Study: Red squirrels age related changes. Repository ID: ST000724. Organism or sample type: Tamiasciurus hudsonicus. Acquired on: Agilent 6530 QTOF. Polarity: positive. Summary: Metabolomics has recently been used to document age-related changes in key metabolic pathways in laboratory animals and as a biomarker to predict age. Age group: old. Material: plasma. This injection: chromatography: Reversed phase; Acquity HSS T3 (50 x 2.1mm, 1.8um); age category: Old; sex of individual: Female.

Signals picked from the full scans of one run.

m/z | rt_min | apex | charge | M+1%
349.235 | 21.57 | 3.2e4 | 1 | 22
293.209 | 21.57 | 2.2e4 | 1 | 19
313.235 | 21.58 | 2.2e4 | 1 | 19
347.220 | 21.59 | 4.4e4 | 1 | 24
426.358 | 21.59 | 4.2e4 | 1 | 28
319.225 | 21.60 | 1.1e5 | 1 | 20
279.232 | 21.60 | 8.3e4 | 1 | 20
317.209 | 21.61 | 3.4e4 | 1 | 21
295.224 | 21.61 | 2.8e4 | - | -
125.986 | 21.62 | 9.1e4 | - | -
468.310 | 21.65 | 6.4e4 | 1 | 24
490.291 | 21.65 | 2.4e4 | 1 | 28
503.335 | 21.66 | 2.7e4 | 1 | 34
317.210 | 21.70 | 2.1e4 | - | -
295.226 | 21.71 | 5.0e4 | 1 | 19
335.220 | 21.71 | 1.7e5 | 1 | 17
277.216 | 21.71 | 2.3e4 | 1 | 22
518.325 | 21.71 | 2.3e4 | 1 | 32
757.523 | 21.72 | 2.8e4 | 1 | 49
445.294 | 21.74 | 2.3e5 | 1 | 27
387.290 | 21.74 | 1.5e5 | 1 | 25
867.598 | 21.74 | 1.3e5 | 1 | 51
845.616 | 21.74 | 7.2e4 | 1 | 54
440.338 | 21.74 | 5.4e4 | 1 | 29
369.279 | 21.74 | 5.2e4 | 1 | 27
405.300 | 21.74 | 2.9e4 | 1 | 28
231.133 | 21.74 | 2.4e4 | 2 | 31
389.304 | 21.75 | 2.0e4 | 1 | 25
429.299 | 21.76 | 4.3e4 | 1 | 26
309.205 | 21.79 | 2.7e5 | 1 | 17
199.169 | 21.79 | 3.2e4 | 1 | 13
319.225 | 21.80 | 8.9e4 | 1 | 22
297.242 | 21.80 | 2.2e4 | - | -
357.280 | 21.81 | 3.1e4 | 1 | 27
415.284 | 21.81 | 3.0e4 | 1 | 27
321.241 | 21.83 | 1.6e5 | 1 | 20
343.225 | 21.83 | 1.3e5 | 1 | 22
303.232 | 21.83 | 4.5e4 | 1 | 25
380.257 | 21.84 | 8.7e4 | 1 | 21
542.324 | 21.84 | 2.8e4 | 1 | 31
280.159 | 21.85 | 6.9e4 | 1 | 15
339.159 | 21.85 | 5.0e4 | 1 | 20
361.236 | 21.85 | 3.3e4 | 1 | 27
239.133 | 21.85 | 3.0e4 | 1 | 15
439.311 | 21.85 | 2.4e4 | - | -
347.221 | 21.86 | 4.0e4 | 1 | 21
385.204 | 21.86 | 6.4e4 | 1 | 21
363.222 | 21.86 | 3.3e4 | 1 | 21
518.325 | 21.87 | 2.0e5 | 1 | 29
540.307 | 21.87 | 9.4e4 | 1 | 29
278.639 | 21.87 | 2.6e4 | 2 | 32
281.247 | 21.89 | 2.5e4 | 1 | 20
428.374 | 21.90 | 2.2e4 | - | -
476.279 | 21.90 | 1.9e4 | - | -
401.199 | 21.93 | 6.5e5 | 1 | 20
379.217 | 21.93 | 3.0e5 | - | -
779.408 | 21.93 | 2.4e5 | 1 | 41
396.243 | 21.93 | 1.2e5 | 1 | 24
417.166 | 21.93 | 3.8e4 | 1 | 21
494.326 | 21.94 | 1.4e5 | 1 | 26
516.308 | 21.94 | 5.7e4 | 1 | 26
373.236 | 21.95 | 5.2e4 | 1 | 22
429.300 | 21.95 | 2.1e4 | 1 | 31
431.316 | 21.96 | 3.1e4 | 1 | 28
542.324 | 22.01 | 4.5e5 | 1 | 28
520.342 | 22.01 | 1.6e6 | 1 | 29
279.648 | 22.01 | 1.1e5 | 2 | 32
539.314 | 22.01 | 4.3e4 | 2 | 61
288.634 | 22.01 | 2.1e4 | 2 | 34
544.341 | 22.04 | 3.1e5 | 1 | 30
482.326 | 22.04 | 1.6e5 | 1 | 25
478.295 | 22.04 | 1.4e5 | 1 | 26
291.647 | 22.04 | 2.3e4 | 2 | 33
566.323 | 22.05 | 7.5e4 | 1 | 31
568.340 | 22.05 | 5.3e4 | 1 | 32
504.308 | 22.05 | 5.0e4 | 1 | 28
382.273 | 22.05 | 2.8e4 | 1 | 22
500.277 | 22.05 | 2.6e4 | 1 | 32
502.294 | 22.06 | 6.7e4 | 1 | 28
385.291 | 22.06 | 2.5e4 | 1 | 22
526.294 | 22.07 | 2.2e4 | 1 | 36
279.195 | 22.08 | 5.4e4 | - | -
416.374 | 22.09 | 1.2e5 | 1 | 27
487.339 | 22.09 | 2.3e4 | 1 | 34
184.986 | 22.09 | 2.3e4 | 1 | 8
321.241 | 22.10 | 1.4e5 | 1 | 20
429.321 | 22.10 | 1.0e5 | 1 | 25
337.235 | 22.10 | 5.4e4 | 1 | 20
281.247 | 22.10 | 3.0e4 | 1 | 21
143.959 | 22.10 | 2.8e4 | - | -
473.345 | 22.11 | 1.1e5 | 1 | 27
468.389 | 22.11 | 2.6e4 | 1 | 28
517.372 | 22.11 | 5.8e4 | 1 | 28
542.323 | 22.12 | 6.2e5 | 1 | 29
279.648 | 22.12 | 9.6e4 | 1 | 8
539.314 | 22.12 | 8.4e4 | 2 | 61
288.634 | 22.12 | 2.3e4 | - | -
798.979 | 22.13 | 3.6e4 | 2 | 92
548.299 | 22.13 | 2.7e4 | 2 | 60
520.341 | 22.14 | 3.6e6 | 1 | 31
544.341 | 22.16 | 6.6e5 | 1 | 30
997.627 | 22.16 | 1.1e5 | 1 | 53
568.340 | 22.16 | 1.0e5 | 1 | 33
566.323 | 22.16 | 7.6e4 | 1 | 32
561.397 | 22.16 | 2.0e4 | 1 | 33
478.295 | 22.17 | 3.5e5 | 1 | 25
502.295 | 22.18 | 1.3e5 | 1 | 27
500.276 | 22.18 | 4.8e4 | 1 | 29
526.294 | 22.18 | 3.8e4 | - | -
973.626 | 22.18 | 2.7e4 | 1 | 52
496.341 | 22.19 | 1.2e6 | 1 | 27
991.674 | 22.19 | 1.2e5 | 1 | 53
524.282 | 22.19 | 2.4e4 | 1 | 32
518.323 | 22.20 | 2.6e5 | 1 | 25
267.647 | 22.20 | 4.6e4 | 2 | 25
508.340 | 22.21 | 4.5e4 | 1 | 28
415.214 | 22.22 | 1.2e5 | 1 | 22
323.255 | 22.22 | 3.3e4 | 1 | 21
546.357 | 22.24 | 8.6e4 | 1 | 30
613.372 | 22.25 | 2.6e4 | 1 | 37
331.225 | 22.26 | 5.3e4 | 1 | 22
143.959 | 22.26 | 2.9e4 | - | -
84.960 | 22.26 | 2.9e4 | - | -
309.241 | 22.26 | 2.4e4 | 1 | 22
321.241 | 22.26 | 1.5e5 | 1 | 20
387.251 | 22.26 | 9.0e4 | 1 | 24
125.986 | 22.26 | 7.5e4 | - | -
184.986 | 22.26 | 2.6e4 | 1 | 8
365.269 | 22.26 | 2.1e4 | 1 | 22
311.222 | 22.27 | 4.7e4 | 1 | 18
518.323 | 22.29 | 7.0e5 | 1 | 27
267.648 | 22.29 | 9.4e4 | 2 | 28
515.313 | 22.29 | 9.2e4 | 2 | 58
762.978 | 22.30 | 4.5e4 | 2 | 89
524.800 | 22.30 | 1.9e4 | 2 | 95
496.341 | 22.31 | 3.9e6 | 1 | 29
991.673 | 22.31 | 2.4e6 | 1 | 57
949.625 | 22.33 | 2.5e4 | 1 | 51
522.357 | 22.34 | 4.3e5 | 1 | 29
454.294 | 22.34 | 6.3e4 | 1 | 24
546.357 | 22.36 | 4.7e5 | 1 | 30
480.309 | 22.36 | 4.3e4 | - | -
540.321 | 22.36 | 2.0e4 | 2 | 63
568.338 | 22.36 | 1.5e5 | 1 | 31
504.311 | 22.36 | 3.0e4 | 1 | 39
292.655 | 22.36 | 2.6e4 | 2 | 35
570.356 | 22.39 | 1.0e5 | 1 | 44
125.986 | 22.39 | 6.2e4 | 1 | 5
592.338 | 22.39 | 6.1e4 | 1 | 32
143.959 | 22.39 | 3.1e4 | - | -
184.986 | 22.39 | 2.7e4 | - | -
84.960 | 22.39 | 2.5e4 | - | -
309.241 | 22.39 | 2.1e4 | - | -
385.293 | 22.39 | 2.0e4 | 1 | 23
529.350 | 22.40 | 8.5e4 | 1 | 31
528.318 | 22.40 | 3.0e4 | - | -
471.349 | 22.41 | 5.6e4 | 1 | 32
343.193 | 22.41 | 3.1e4 | 1 | 18
429.314 | 22.41 | 2.6e4 | - | -
544.339 | 22.42 | 6.2e5 | 1 | 28
541.329 | 22.42 | 6.9e4 | 2 | 64
802.003 | 22.42 | 3.4e4 | 2 | 87
550.317 | 22.42 | 3.0e4 | 2 | 58
522.358 | 22.43 | 3.4e6 | 1 | 31
480.311 | 22.46 | 2.6e5 | 1 | 25
280.656 | 22.47 | 8.3e4 | 2 | 31
502.292 | 22.47 | 5.0e4 | 1 | 27
289.642 | 22.47 | 2.8e4 | 2 | 32
548.371 | 22.47 | 2.3e4 | - | -
518.323 | 22.49 | 2.3e4 | 1 | 25
367.190 | 22.50 | 3.6e4 | 1 | 21
487.341 | 22.50 | 2.3e4 | 1 | 31
572.370 | 22.51 | 3.3e4 | 1 | 38
594.352 | 22.51 | 2.6e4 | - | -
510.357 | 22.52 | 6.2e5 | 1 | 27
532.339 | 22.52 | 4.2e5 | 1 | 27
377.267 | 22.52 | 3.7e5 | 1 | 23
355.284 | 22.52 | 5.7e4 | 1 | 24
274.655 | 22.52 | 3.9e4 | 2 | 31
365.266 | 22.53 | 2.0e4 | 1 | 25
468.310 | 22.53 | 2.0e4 | - | -
482.362 | 22.56 | 9.2e4 | 1 | 26
504.343 | 22.56 | 6.0e4 | 1 | 27
548.372 | 22.57 | 2.9e5 | 1 | 31
570.354 | 22.57 | 2.3e5 | 1 | 30
293.663 | 22.57 | 3.0e4 | 2 | 31
335.152 | 22.57 | 2.5e4 | 1 | 20
506.333 | 22.57 | 2.2e4 | - | -
317.179 | 22.57 | 2.2e4 | 1 | 20
279.232 | 22.58 | 4.2e4 | 1 | 21
184.985 | 22.58 | 3.2e4 | - | -
337.271 | 22.59 | 4.1e4 | 1 | 22
524.372 | 22.61 | 9.9e5 | 1 | 29
281.663 | 22.61 | 6.9e4 | 2 | 29
543.344 | 22.61 | 2.6e4 | 2 | 61
546.354 | 22.62 | 5.1e5 | 1 | 28
536.371 | 22.62 | 3.1e4 | 1 | 35
482.328 | 22.62 | 4.5e4 | - | -
335.256 | 22.63 | 5.4e4 | 1 | 20
508.377 | 22.65 | 1.5e5 | 1 | 28
530.360 | 22.65 | 1.1e5 | 1 | 33
125.986 | 22.65 | 5.7e4 | - | -
143.959 | 22.65 | 3.8e4 | - | -
353.267 | 22.66 | 6.6e4 | 1 | 22
84.960 | 22.66 | 2.5e4 | - | -
269.227 | 22.66 | 2.4e4 | 1 | 25
321.241 | 22.66 | 2.3e4 | - | -
441.299 | 22.67 | 7.8e4 | 1 | 28
303.232 | 22.67 | 3.5e4 | - | -
543.344 | 22.68 | 7.7e4 | 2 | 58
281.663 | 22.68 | 7.5e4 | 2 | 30
552.331 | 22.68 | 3.4e4 | 2 | 64
290.649 | 22.68 | 2.2e4 | - | -
805.023 | 22.69 | 3.5e4 | 2 | 93
524.372 | 22.70 | 3.0e6 | 1 | 31
482.324 | 22.72 | 1.3e5 | 1 | 25
504.306 | 22.72 | 2.5e4 | 1 | 25
421.782 | 22.74 | 2.4e4 | 2 | 46
459.808 | 22.74 | 2.0e4 | 2 | 52
546.353 | 22.75 | 1.7e6 | 1 | 30
357.299 | 22.75 | 5.4e4 | 1 | 21
305.247 | 22.75 | 3.2e4 | 1 | 22
339.288 | 22.75 | 2.4e4 | 1 | 22
379.282 | 22.76 | 8.1e5 | 1 | 23
544.340 | 22.76 | 2.4e4 | - | -
335.255 | 22.76 | 2.0e4 | 1 | 21
572.369 | 22.77 | 6.7e5 | 1 | 31
550.387 | 22.77 | 3.0e5 | 1 | 32
281.247 | 22.77 | 2.9e4 | 1 | 21
337.168 | 22.77 | 9.7e4 | 1 | 20
599.434 | 22.77 | 4.2e4 | 1 | 44
508.343 | 22.77 | 2.8e4 | 1 | 33
411.251 | 22.77 | 2.7e4 | 1 | 27
289.252 | 22.77 | 2.6e4 | 1 | 21
467.206 | 22.77 | 2.5e4 | 1 | 24
319.195 | 22.78 | 7.7e4 | 1 | 19
817.679 | 22.82 | 5.0e4 | 1 | 51
466.332 | 22.83 | 6.9e4 | 1 | 30
538.389 | 22.85 | 9.9e4 | 1 | 28
125.986 | 22.85 | 6.6e4 | 1 | 5
143.959 | 22.85 | 5.3e4 | - | -
184.986 | 22.85 | 4.4e4 | 1 | 7
84.960 | 22.85 | 2.7e4 | - | -
145.955 | 22.85 | 2.0e4 | - | -
560.371 | 22.87 | 6.4e4 | 1 | 33
532.377 | 22.88 | 3.9e5 | 1 | 28
510.394 | 22.88 | 1.5e5 | 1 | 30
468.347 | 22.88 | 1.4e5 | - | -
395.222 | 22.88 | 1.0e5 | 1 | 23
546.356 | 22.88 | 7.8e4 | - | -
469.345 | 22.88 | 5.3e4 | 1 | 24
732.482 | 22.88 | 5.1e4 | 1 | 42
490.329 | 22.88 | 4.8e4 | - | -
295.196 | 22.88 | 4.8e4 | 1 | 18
336.222 | 22.88 | 4.3e4 | - | -
354.196 | 22.88 | 2.8e4 | - | -
467.208 | 22.88 | 2.5e4 | - | -
551.436 | 22.88 | 2.3e4 | - | -
503.373 | 22.89 | 3.7e4 | 1 | 33
755.459 | 22.89 | 3.2e4 | 1 | 43
379.219 | 22.89 | 2.4e4 | 1 | 34
585.380 | 22.91 | 9.8e4 | 1 | 33
431.316 | 22.91 | 7.2e4 | 1 | 27
569.386 | 22.91 | 5.5e4 | 1 | 35
471.346 | 22.91 | 5.2e4 | 1 | 32
567.372 | 22.95 | 4.0e4 | 1 | 36
583.366 | 22.96 | 2.5e5 | 1 | 33
879.743 | 22.97 | 1.1e5 | 1 | 60
380.211 | 22.97 | 1.0e5 | 1 | 22
321.212 | 22.97 | 8.5e4 | 1 | 20
381.298 | 22.97 | 8.0e4 | - | -
671.576 | 22.97 | 5.4e4 | - | -
603.467 | 22.97 | 5.1e4 | 1 | 38
546.358 | 22.97 | 4.9e4 | - | -
364.208 | 22.97 | 4.7e4 | 1 | 32
467.208 | 22.97 | 4.5e4 | 1 | 23
931.704 | 22.97 | 4.4e4 | 1 | 60
327.228 | 22.97 | 2.5e4 | 1 | 17
836.551 | 22.97 | 2.5e4 | 1 | 49
283.263 | 22.97 | 2.5e4 | - | -
769.475 | 22.97 | 2.4e4 | 1 | 50
332.292 | 22.97 | 2.3e4 | - | -
310.310 | 22.97 | 2.2e4 | - | -
362.237 | 22.97 | 2.1e4 | - | -
378.205 | 22.97 | 2.0e4 | - | -
647.572 | 22.98 | 2.2e5 | 1 | 42
574.387 | 22.98 | 1.4e5 | 1 | 32
812.545 | 22.98 | 4.5e4 | 1 | 46
625.589 | 22.98 | 3.4e4 | 1 | 44
834.533 | 22.98 | 3.1e4 | 1 | 52
552.404 | 22.99 | 6.4e4 | 1 | 33
293.248 | 23.02 | 9.9e4 | 1 | 20
315.230 | 23.02 | 3.4e4 | 1 | 22
790.560 | 23.07 | 2.0e4 | 1 | 48
125.986 | 23.10 | 7.6e4 | - | -
143.959 | 23.10 | 5.6e4 | - | -
184.985 | 23.10 | 5.0e4 | - | -
788.547 | 23.10 | 3.8e4 | 1 | 47
84.960 | 23.10 | 3.1e4 | - | -
145.954 | 23.10 | 2.3e4 | 1 | 9
186.981 | 23.10 | 1.9e4 | - | -
365.246 | 23.13 | 6.5e5 | 1 | 24
343.264 | 23.13 | 2.9e5 | 1 | 25
413.268 | 23.13 | 2.6e5 | 1 | 24
360.290 | 23.13 | 1.0e5 | 1 | 25
191.109 | 23.13 | 3.7e4 | 2 | 27
391.286 | 23.14 | 3.5e4 | 1 | 27
783.577 | 23.15 | 4.4e4 | 1 | 55
763.608 | 23.16 | 1.3e5 | 1 | 49
814.561 | 23.16 | 2.7e4 | 1 | 49
393.299 | 23.17 | 1.3e6 | 1 | 25
371.317 | 23.17 | 1.6e5 | 1 | 23
319.264 | 23.17 | 1.1e6 | 1 | 23
341.246 | 23.17 | 2.5e5 | 1 | 22
287.238 | 23.17 | 8.1e4 | 1 | 21
179.109 | 23.17 | 6.1e4 | 2 | 25
338.238 | 23.17 | 5.3e4 | 2 | 47
336.291 | 23.17 | 3.6e4 | 1 | 27
445.331 | 23.19 | 1.5e5 | 1 | 27
326.238 | 23.19 | 2.8e4 | 2 | 44
423.337 | 23.20 | 3.0e4 | 1 | 30
295.264 | 23.21 | 3.6e5 | 1 | 20
167.109 | 23.21 | 6.7e4 | 2 | 19
263.237 | 23.21 | 5.9e4 | 1 | 20
314.237 | 23.21 | 5.6e4 | 2 | 42
369.352 | 23.21 | 3.7e4 | 1 | 33
317.246 | 23.21 | 3.2e4 | 1 | 19
187.622 | 23.21 | 2.3e4 | 2 | 25
397.274 | 23.22 | 2.6e4 | - | -
423.254 | 23.24 | 6.6e4 | 1 | 24
323.227 | 23.24 | 3.4e4 | 1 | 20
364.254 | 23.24 | 2.3e4 | 1 | 37
836.547 | 23.24 | 2.2e4 | 1 | 46
407.251 | 23.24 | 2.1e4 | 1 | 36
367.264 | 23.28 | 3.0e4 | - | -
360.325 | 23.30 | 1.8e5 | 1 | 23
338.343 | 23.30 | 1.6e5 | 1 | 24
580.435 | 23.32 | 3.9e4 | 1 | 37
901.729 | 23.32 | 1.5e5 | 1 | 62
877.728 | 23.32 | 7.5e4 | 1 | 62
818.590 | 23.34 | 2.3e4 | 1 | 47
367.262 | 23.35 | 1.4e5 | 1 | 25
345.280 | 23.35 | 5.3e4 | 1 | 23
362.308 | 23.35 | 2.0e4 | 1 | 29
321.280 | 23.37 | 1.8e5 | 1 | 22
343.262 | 23.37 | 3.8e4 | 1 | 25
180.117 | 23.37 | 2.8e4 | 2 | 23
606.451 | 23.37 | 2.0e4 | 1 | 37
816.577 | 23.37 | 5.3e4 | 1 | 48
175.622 | 23.40 | 5.5e4 | 2 | 21
772.551 | 23.42 | 3.1e4 | 1 | 44
441.299 | 23.48 | 4.6e4 | 1 | 28
297.280 | 23.50 | 1.8e5 | 1 | 20
168.117 | 23.50 | 4.3e4 | 2 | 22
188.630 | 23.50 | 4.0e4 | 2 | 25
316.253 | 23.50 | 3.6e4 | 2 | 46
718.505 | 23.51 | 2.7e4 | 1 | 46
816.579 | 23.52 | 4.4e4 | - | -
879.743 | 23.60 | 8.8e4 | - | -
802.600 | 23.60 | 1.9e4 | 1 | 53
445.369 | 23.61 | 7.9e4 | 1 | 32
485.362 | 23.62 | 1.7e5 | 1 | 31
675.546 | 23.67 | 1.2e5 | 1 | 39
933.720 | 23.68 | 5.3e4 | 1 | 62
184.986 | 23.70 | 5.3e4 | - | -
168.983 | 23.70 | 4.1e4 | - | -
125.986 | 23.71 | 8.9e4 | - | -
896.772 | 23.71 | 3.4e4 | 1 | 70
608.467 | 23.72 | 2.9e4 | 1 | 37
800.582 | 23.72 | 2.4e4 | 1 | 52
99.969 | 23.72 | 2.0e4 | - | -
701.562 | 23.77 | 2.0e5 | 1 | 43
723.545 | 23.77 | 4.3e4 | 1 | 46
145.955 | 23.77 | 2.4e4 | 1 | 9
641.408 | 23.78 | 5.5e4 | 1 | 39
497.365 | 23.78 | 3.5e4 | 1 | 31
143.959 | 23.79 | 6.1e4 | - | -
84.960 | 23.79 | 3.6e4 | - | -
721.587 | 23.81 | 4.5e4 | 1 | 43
186.982 | 23.82 | 2.1e4 | - | -
901.730 | 23.83 | 2.7e5 | 1 | 62
877.729 | 23.83 | 1.4e5 | 1 | 61
671.576 | 23.85 | 8.7e4 | 1 | 46
369.353 | 23.86 | 3.6e4 | 1 | 30
689.562 | 23.87 | 6.4e5 | 1 | 43
711.543 | 23.87 | 9.1e4 | 1 | 41
754.538 | 23.87 | 4.5e4 | 2 | 55
778.541 | 23.87 | 3.4e4 | 1 | 58
995.673 | 23.87 | 3.2e4 | 2 | 136
800.546 | 23.87 | 2.5e4 | - | -
719.571 | 23.87 | 4.4e4 | 1 | 45
453.336 | 23.87 | 2.8e4 | 1 | 30
899.716 | 23.87 | 2.2e4 | - | -
469.366 | 23.89 | 2.7e5 | 1 | 31
429.374 | 23.90 | 1.8e5 | 1 | 32
569.387 | 23.91 | 1.4e6 | 1 | 36
592.462 | 23.91 | 3.1e4 | 1 | 36
564.432 | 23.92 | 2.3e5 | 1 | 34
620.493 | 23.92 | 2.4e4 | 1 | 41
839.572 | 23.92 | 2.1e4 | 2 | 105
